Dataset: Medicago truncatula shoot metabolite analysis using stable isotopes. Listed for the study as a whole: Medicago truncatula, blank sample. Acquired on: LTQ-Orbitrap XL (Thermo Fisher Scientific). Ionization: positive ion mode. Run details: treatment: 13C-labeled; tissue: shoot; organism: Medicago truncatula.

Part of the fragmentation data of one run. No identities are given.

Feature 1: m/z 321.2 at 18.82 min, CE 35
m/z: 155.1 | rel_int: 2
m/z: 167.9 | rel_int: 2
m/z: 169.1 | rel_int: 2
m/z: 190.2 | rel_int: 4
m/z: 208.2 | rel_int: 2
m/z: 259.2 | rel_int: 2
m/z: 269.0 | rel_int: 2
m/z: 303.8 | rel_int: 6
m/z: 304.9 | rel_int: 100
m/z: 312.9 | rel_int: 3

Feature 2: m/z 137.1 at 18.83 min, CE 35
m/z: 81.0 | rel_int: 4
m/z: 90.0 | rel_int: 100
m/z: 91.1 | rel_int: 4
m/z: 95.0 | rel_int: 5
m/z: 109.0 | rel_int: 2
m/z: 118.9 | rel_int: 5
m/z: 120.0 | rel_int: 7

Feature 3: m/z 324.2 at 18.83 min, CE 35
m/z: 169.0 | rel_int: 7
m/z: 190.1 | rel_int: 7
m/z: 202.2 | rel_int: 8
m/z: 238.1 | rel_int: 6
m/z: 264.2 | rel_int: 5
m/z: 278.2 | rel_int: 7
m/z: 279.1 | rel_int: 11
m/z: 281.5 | rel_int: 5
m/z: 295.4 | rel_int: 5
m/z: 296.2 | rel_int: 7
m/z: 306.4 | rel_int: 70
m/z: 307.1 | rel_int: 100
m/z: 314.9 | rel_int: 7
m/z: 315.8 | rel_int: 5

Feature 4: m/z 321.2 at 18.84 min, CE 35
m/z: 171.0 | rel_int: 8
m/z: 189.2 | rel_int: 10
m/z: 258.2 | rel_int: 3
m/z: 275.2 | rel_int: 7
m/z: 277.3 | rel_int: 4
m/z: 279.3 | rel_int: 3
m/z: 293.2 | rel_int: 3
m/z: 297.8 | rel_int: 3
m/z: 303.3 | rel_int: 88
m/z: 304.0 | rel_int: 100
m/z: 306.4 | rel_int: 6
m/z: 312.0 | rel_int: 9
m/z: 312.8 | rel_int: 4
m/z: 314.8 | rel_int: 3

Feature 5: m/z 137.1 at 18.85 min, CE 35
m/z: 81.1 | rel_int: 8
m/z: 89.0 | rel_int: 30
m/z: 90.0 | rel_int: 100
m/z: 91.1 | rel_int: 11
m/z: 95.0 | rel_int: 8
m/z: 109.0 | rel_int: 3
m/z: 115.4 | rel_int: 2
m/z: 116.2 | rel_int: 2
m/z: 117.2 | rel_int: 4
m/z: 118.1 | rel_int: 3
m/z: 119.0 | rel_int: 12
m/z: 120.0 | rel_int: 11
m/z: 124.3 | rel_int: 2
m/z: 127.4 | rel_int: 2

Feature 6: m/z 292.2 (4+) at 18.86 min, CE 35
m/z: 193.3 | rel_int: 27
m/z: 223.6 | rel_int: 18
m/z: 238.8 | rel_int: 100
m/z: 245.3 | rel_int: 7
m/z: 250.4 | rel_int: 18
m/z: 259.3 | rel_int: 14
m/z: 261.7 | rel_int: 19
m/z: 274.1 | rel_int: 20
m/z: 275.3 | rel_int: 11
m/z: 277.3 | rel_int: 8
m/z: 302.2 | rel_int: 7
m/z: 314.7 | rel_int: 11
m/z: 350.3 | rel_int: 15
m/z: 416.4 | rel_int: 10

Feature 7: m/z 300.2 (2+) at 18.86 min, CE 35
m/z: 123.1 | rel_int: 5
m/z: 143.2 | rel_int: 10
m/z: 193.1 | rel_int: 100
m/z: 200.2 | rel_int: 5
m/z: 206.3 | rel_int: 4
m/z: 216.0 | rel_int: 4
m/z: 230.3 | rel_int: 5
m/z: 234.2 | rel_int: 5
m/z: 250.2 | rel_int: 31
m/z: 272.3 | rel_int: 9
m/z: 282.1 | rel_int: 11
m/z: 283.2 | rel_int: 6
m/z: 345.4 | rel_int: 6
m/z: 459.4 | rel_int: 3

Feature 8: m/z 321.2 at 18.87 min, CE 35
m/z: 189.2 | rel_int: 5
m/z: 208.2 | rel_int: 5
m/z: 233.3 | rel_int: 4
m/z: 237.2 | rel_int: 6
m/z: 263.2 | rel_int: 5
m/z: 277.3 | rel_int: 6
m/z: 278.3 | rel_int: 5
m/z: 282.2 | rel_int: 7
m/z: 287.4 | rel_int: 4
m/z: 295.2 | rel_int: 5
m/z: 305.2 | rel_int: 89
m/z: 306.0 | rel_int: 100
m/z: 309.2 | rel_int: 6
m/z: 314.5 | rel_int: 7

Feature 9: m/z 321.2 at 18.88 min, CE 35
m/z: 171.2 | rel_int: 5
m/z: 259.1 | rel_int: 11
m/z: 276.1 | rel_int: 9
m/z: 277.3 | rel_int: 16
m/z: 278.3 | rel_int: 4
m/z: 279.3 | rel_int: 5
m/z: 286.4 | rel_int: 5
m/z: 293.2 | rel_int: 7
m/z: 300.3 | rel_int: 6
m/z: 304.1 | rel_int: 58
m/z: 305.0 | rel_int: 100
m/z: 306.4 | rel_int: 4
m/z: 307.4 | rel_int: 7
m/z: 312.8 | rel_int: 16

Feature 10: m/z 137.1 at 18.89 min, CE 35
m/z: 81.1 | rel_int: 7
m/z: 89.0 | rel_int: 30
m/z: 90.0 | rel_int: 100
m/z: 91.0 | rel_int: 12
m/z: 95.0 | rel_int: 7
m/z: 109.1 | rel_int: 4
m/z: 115.8 | rel_int: 3
m/z: 117.0 | rel_int: 3
m/z: 118.1 | rel_int: 3
m/z: 119.1 | rel_int: 11
m/z: 120.0 | rel_int: 9

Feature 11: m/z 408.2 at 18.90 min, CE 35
m/z: 135.1 | rel_int: 43
m/z: 221.3 | rel_int: 11
m/z: 239.1 | rel_int: 21
m/z: 241.3 | rel_int: 7
m/z: 248.2 | rel_int: 8
m/z: 354.5 | rel_int: 12
m/z: 355.2 | rel_int: 51
m/z: 362.1 | rel_int: 8
m/z: 363.3 | rel_int: 93
m/z: 364.3 | rel_int: 43
m/z: 372.3 | rel_int: 39
m/z: 373.0 | rel_int: 100
m/z: 390.2 | rel_int: 42
m/z: 391.2 | rel_int: 22

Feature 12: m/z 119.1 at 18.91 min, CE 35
m/z: 72.1 | rel_int: 8
m/z: 73.0 | rel_int: 2
m/z: 74.9 | rel_int: 20
m/z: 90.0 | rel_int: 19
m/z: 91.0 | rel_int: 3
m/z: 98.6 | rel_int: 4
m/z: 100.9 | rel_int: 9
m/z: 102.0 | rel_int: 100
m/z: 110.0 | rel_int: 4

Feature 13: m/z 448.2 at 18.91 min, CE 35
m/z: 132.1 | rel_int: 23
m/z: 133.1 | rel_int: 39
m/z: 251.3 | rel_int: 8
m/z: 265.1 | rel_int: 7
m/z: 300.3 | rel_int: 7
m/z: 388.3 | rel_int: 7
m/z: 405.3 | rel_int: 23
m/z: 406.3 | rel_int: 9
m/z: 414.2 | rel_int: 15
m/z: 415.2 | rel_int: 85
m/z: 427.7 | rel_int: 24
m/z: 432.2 | rel_int: 100
m/z: 433.1 | rel_int: 30
m/z: 441.4 | rel_int: 7

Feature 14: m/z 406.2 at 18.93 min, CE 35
m/z: 135.1 | rel_int: 79
m/z: 239.2 | rel_int: 25
m/z: 354.1 | rel_int: 38
m/z: 355.1 | rel_int: 39
m/z: 362.3 | rel_int: 44
m/z: 363.3 | rel_int: 77
m/z: 364.3 | rel_int: 90
m/z: 365.2 | rel_int: 34
m/z: 371.2 | rel_int: 42
m/z: 372.1 | rel_int: 97
m/z: 373.0 | rel_int: 100
m/z: 389.5 | rel_int: 48
m/z: 390.3 | rel_int: 22
m/z: 391.0 | rel_int: 32

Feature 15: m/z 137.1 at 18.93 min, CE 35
m/z: 81.2 | rel_int: 5
m/z: 90.0 | rel_int: 100
m/z: 91.0 | rel_int: 4
m/z: 95.0 | rel_int: 4
m/z: 109.1 | rel_int: 3
m/z: 119.0 | rel_int: 4
m/z: 120.1 | rel_int: 6

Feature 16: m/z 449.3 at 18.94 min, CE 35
m/z: 133.1 | rel_int: 71
m/z: 266.1 | rel_int: 15
m/z: 267.2 | rel_int: 13
m/z: 300.8 | rel_int: 8
m/z: 353.3 | rel_int: 12
m/z: 371.4 | rel_int: 10
m/z: 406.2 | rel_int: 47
m/z: 407.3 | rel_int: 28
m/z: 415.2 | rel_int: 19
m/z: 416.1 | rel_int: 100
m/z: 428.5 | rel_int: 14
m/z: 433.3 | rel_int: 100
m/z: 434.4 | rel_int: 25
m/z: 442.0 | rel_int: 25

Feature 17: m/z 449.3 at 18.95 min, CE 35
m/z: 132.0 | rel_int: 42
m/z: 133.1 | rel_int: 100
m/z: 169.1 | rel_int: 4
m/z: 282.2 | rel_int: 5
m/z: 317.6 | rel_int: 5
m/z: 318.3 | rel_int: 6
m/z: 404.1 | rel_int: 4
m/z: 405.3 | rel_int: 14
m/z: 406.3 | rel_int: 12
m/z: 414.0 | rel_int: 10
m/z: 415.2 | rel_int: 39
m/z: 432.3 | rel_int: 53
m/z: 433.4 | rel_int: 9
m/z: 440.7 | rel_int: 8

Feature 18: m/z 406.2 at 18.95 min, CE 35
m/z: 135.0 | rel_int: 47
m/z: 164.2 | rel_int: 9
m/z: 220.2 | rel_int: 8
m/z: 238.1 | rel_int: 25
m/z: 336.0 | rel_int: 6
m/z: 354.0 | rel_int: 48
m/z: 361.0 | rel_int: 7
m/z: 362.3 | rel_int: 56
m/z: 363.4 | rel_int: 32
m/z: 371.4 | rel_int: 21
m/z: 372.1 | rel_int: 100
m/z: 389.2 | rel_int: 22
m/z: 390.0 | rel_int: 27
m/z: 398.5 | rel_int: 7

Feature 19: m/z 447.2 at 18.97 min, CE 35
m/z: 131.1 | rel_int: 32
m/z: 132.1 | rel_int: 96
m/z: 133.0 | rel_int: 100
m/z: 168.1 | rel_int: 7
m/z: 169.1 | rel_int: 6
m/z: 297.9 | rel_int: 5
m/z: 299.1 | rel_int: 8
m/z: 300.1 | rel_int: 7
m/z: 317.2 | rel_int: 5
m/z: 412.6 | rel_int: 14
m/z: 413.4 | rel_int: 23
m/z: 414.2 | rel_int: 25
m/z: 430.4 | rel_int: 10
m/z: 431.2 | rel_int: 12

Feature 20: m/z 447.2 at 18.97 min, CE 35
m/z: 130.1 | rel_int: 9
m/z: 131.0 | rel_int: 47
m/z: 132.1 | rel_int: 100
m/z: 133.1 | rel_int: 70
m/z: 167.9 | rel_int: 7
m/z: 169.1 | rel_int: 8
m/z: 281.1 | rel_int: 5
m/z: 297.9 | rel_int: 8
m/z: 299.1 | rel_int: 12
m/z: 315.9 | rel_int: 7
m/z: 317.0 | rel_int: 8
m/z: 412.2 | rel_int: 6
m/z: 429.5 | rel_int: 7
m/z: 430.3 | rel_int: 29

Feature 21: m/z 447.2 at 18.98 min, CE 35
m/z: 130.0 | rel_int: 21
m/z: 131.1 | rel_int: 74
m/z: 132.1 | rel_int: 100
m/z: 133.1 | rel_int: 51
m/z: 279.2 | rel_int: 5
m/z: 297.2 | rel_int: 6
m/z: 298.1 | rel_int: 9
m/z: 299.0 | rel_int: 5
m/z: 315.1 | rel_int: 5
m/z: 316.2 | rel_int: 7
m/z: 317.0 | rel_int: 5
m/z: 411.3 | rel_int: 7
m/z: 428.4 | rel_int: 9
m/z: 429.3 | rel_int: 12

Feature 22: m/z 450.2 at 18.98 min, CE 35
m/z: 132.1 | rel_int: 55
m/z: 133.1 | rel_int: 100
m/z: 151.0 | rel_int: 3
m/z: 168.1 | rel_int: 4
m/z: 169.1 | rel_int: 6
m/z: 282.1 | rel_int: 4
m/z: 300.0 | rel_int: 8
m/z: 301.1 | rel_int: 4
m/z: 318.1 | rel_int: 7
m/z: 319.1 | rel_int: 4
m/z: 414.2 | rel_int: 3
m/z: 415.1 | rel_int: 4
m/z: 432.2 | rel_int: 12
m/z: 441.1 | rel_int: 4

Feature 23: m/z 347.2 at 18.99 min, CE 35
m/z: 107.1 | rel_int: 2
m/z: 238.1 | rel_int: 4
m/z: 254.5 | rel_int: 3
m/z: 255.3 | rel_int: 24
m/z: 256.1 | rel_int: 100
m/z: 273.0 | rel_int: 3
m/z: 273.8 | rel_int: 5
m/z: 291.2 | rel_int: 3
m/z: 311.1 | rel_int: 3
m/z: 311.9 | rel_int: 6
m/z: 329.2 | rel_int: 4
m/z: 330.3 | rel_int: 3

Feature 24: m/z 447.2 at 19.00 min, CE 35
m/z: 130.1 | rel_int: 4
m/z: 131.1 | rel_int: 35
m/z: 132.1 | rel_int: 100
m/z: 133.1 | rel_int: 97
m/z: 150.0 | rel_int: 4
m/z: 168.0 | rel_int: 5
m/z: 169.1 | rel_int: 5
m/z: 281.0 | rel_int: 3
m/z: 298.0 | rel_int: 3
m/z: 299.0 | rel_int: 10
m/z: 300.0 | rel_int: 7
m/z: 317.0 | rel_int: 8
m/z: 318.1 | rel_int: 6
m/z: 413.3 | rel_int: 4

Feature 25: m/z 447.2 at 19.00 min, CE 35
m/z: 130.0 | rel_int: 5
m/z: 131.0 | rel_int: 42
m/z: 132.1 | rel_int: 100
m/z: 133.1 | rel_int: 67
m/z: 150.0 | rel_int: 4
m/z: 151.0 | rel_int: 3
m/z: 167.1 | rel_int: 4
m/z: 280.4 | rel_int: 4
m/z: 298.1 | rel_int: 5
m/z: 299.1 | rel_int: 8
m/z: 316.2 | rel_int: 5
m/z: 317.2 | rel_int: 5
m/z: 412.1 | rel_int: 3
m/z: 430.3 | rel_int: 6

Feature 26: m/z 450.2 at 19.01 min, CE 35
m/z: 132.1 | rel_int: 55
m/z: 133.1 | rel_int: 100
m/z: 151.0 | rel_int: 4
m/z: 168.1 | rel_int: 3
m/z: 169.1 | rel_int: 4
m/z: 281.5 | rel_int: 2
m/z: 282.1 | rel_int: 4
m/z: 283.2 | rel_int: 3
m/z: 300.1 | rel_int: 7
m/z: 301.1 | rel_int: 4
m/z: 318.1 | rel_int: 11
m/z: 319.1 | rel_int: 4
m/z: 414.4 | rel_int: 3
m/z: 432.3 | rel_int: 5

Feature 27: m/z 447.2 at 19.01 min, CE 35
m/z: 130.1 | rel_int: 18
m/z: 131.0 | rel_int: 80
m/z: 132.0 | rel_int: 100
m/z: 133.0 | rel_int: 41
m/z: 150.1 | rel_int: 4
m/z: 167.0 | rel_int: 5
m/z: 168.0 | rel_int: 5
m/z: 280.0 | rel_int: 5
m/z: 281.2 | rel_int: 4
m/z: 298.0 | rel_int: 8
m/z: 299.0 | rel_int: 4
m/z: 315.1 | rel_int: 5
m/z: 316.1 | rel_int: 6
m/z: 429.2 | rel_int: 7

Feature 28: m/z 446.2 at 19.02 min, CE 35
m/z: 129.1 | rel_int: 9
m/z: 130.0 | rel_int: 44
m/z: 131.1 | rel_int: 100
m/z: 132.0 | rel_int: 94
m/z: 133.0 | rel_int: 37
m/z: 167.0 | rel_int: 6
m/z: 168.1 | rel_int: 6
m/z: 279.1 | rel_int: 5
m/z: 280.2 | rel_int: 5
m/z: 297.1 | rel_int: 7
m/z: 298.1 | rel_int: 7
m/z: 315.1 | rel_int: 6
m/z: 316.2 | rel_int: 5
m/z: 428.3 | rel_int: 7

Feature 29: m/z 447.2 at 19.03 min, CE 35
m/z: 130.0 | rel_int: 3
m/z: 131.0 | rel_int: 30
m/z: 132.0 | rel_int: 100
m/z: 133.1 | rel_int: 91
m/z: 150.0 | rel_int: 4
m/z: 151.1 | rel_int: 4
m/z: 168.1 | rel_int: 4
m/z: 169.1 | rel_int: 6
m/z: 281.2 | rel_int: 4
m/z: 282.1 | rel_int: 3
m/z: 299.0 | rel_int: 9
m/z: 300.1 | rel_int: 8
m/z: 317.2 | rel_int: 7
m/z: 318.1 | rel_int: 5

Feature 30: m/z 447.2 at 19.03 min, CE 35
m/z: 130.0 | rel_int: 7
m/z: 131.0 | rel_int: 50
m/z: 132.1 | rel_int: 100
m/z: 133.1 | rel_int: 70
m/z: 149.9 | rel_int: 4
m/z: 168.2 | rel_int: 5
m/z: 169.1 | rel_int: 4
m/z: 299.0 | rel_int: 7
m/z: 300.0 | rel_int: 4
m/z: 316.0 | rel_int: 5
m/z: 317.1 | rel_int: 8
m/z: 318.1 | rel_int: 4
m/z: 412.1 | rel_int: 5
m/z: 430.3 | rel_int: 6
